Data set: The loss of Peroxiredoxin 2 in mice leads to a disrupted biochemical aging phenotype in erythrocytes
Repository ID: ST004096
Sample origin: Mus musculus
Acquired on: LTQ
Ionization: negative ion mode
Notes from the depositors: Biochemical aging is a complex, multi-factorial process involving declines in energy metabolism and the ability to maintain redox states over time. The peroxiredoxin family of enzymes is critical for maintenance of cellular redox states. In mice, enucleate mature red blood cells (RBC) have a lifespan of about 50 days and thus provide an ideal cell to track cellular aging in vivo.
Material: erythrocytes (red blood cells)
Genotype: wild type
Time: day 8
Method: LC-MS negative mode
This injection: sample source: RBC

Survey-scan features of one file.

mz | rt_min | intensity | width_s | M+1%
866.8 | 5.98 | 2.8e3 | 3 | -
872.3 | 5.99 | 1.4e4 | 7 | -
353.3 | 5.99 | 1.3e4 | 6 | -
456.4 | 5.99 | 6.9e3 | 1 | -
385.4 | 5.99 | 5.9e3 | 4 | -
414.3 | 5.99 | 4.5e3 | 2 | -
422.6 | 5.99 | 4.4e3 | 9 | -
379.2 | 5.99 | 4.1e3 | 4 | -
597.8 | 5.99 | 3.1e3 | 3 | -
808.7 | 5.99 | 9.7e3 | 2 | -
722.6 | 5.99 | 8.1e3 | 3 | -
706.7 | 5.99 | 7.6e3 | 1 | -
443.1 | 5.99 | 7.4e3 | 4 | -
695.0 | 5.99 | 7.2e3 | 7 | 49
412.8 | 5.99 | 5.2e3 | 5 | -
247.2 | 5.99 | 5.0e3 | 25 | -
823.4 | 5.99 | 4.8e3 | 19 | -
376.3 | 5.99 | 4.1e3 | 6 | -
609.9 | 5.99 | 4.0e3 | 2 | -
849.6 | 5.99 | 3.2e3 | 4 | -
240.1 | 5.99 | 3.2e3 | 4 | -
435.0 | 5.99 | 2.7e3 | 4 | -
398.7 | 6.00 | 1.5e4 | 9 | -
720.7 | 6.00 | 1.1e4 | 5 | -
368.5 | 6.00 | 9.9e3 | 4 | -
777.1 | 6.00 | 8.5e3 | 8 | -
246.4 | 6.00 | 4.9e3 | 3 | -
239.0 | 6.00 | 4.8e3 | 3 | -
372.0 | 6.00 | 4.7e3 | 3 | -
443.8 | 6.00 | 4.0e3 | 3 | -
307.3 | 6.00 | 3.7e3 | 6 | -
266.2 | 6.00 | 3.5e3 | 4 | -
945.3 | 6.00 | 3.4e3 | 4 | -
442.0 | 6.00 | 3.4e3 | 4 | -
700.6 | 6.00 | 3.3e3 | 4 | -
499.9 | 6.01 | 1.5e4 | 2 | -
557.0 | 6.01 | 1.3e4 | 3 | -
400.5 | 6.01 | 1.2e4 | 8 | -
230.1 | 6.01 | 1.0e4 | 6 | -
314.4 | 6.01 | 8.6e3 | 4 | -
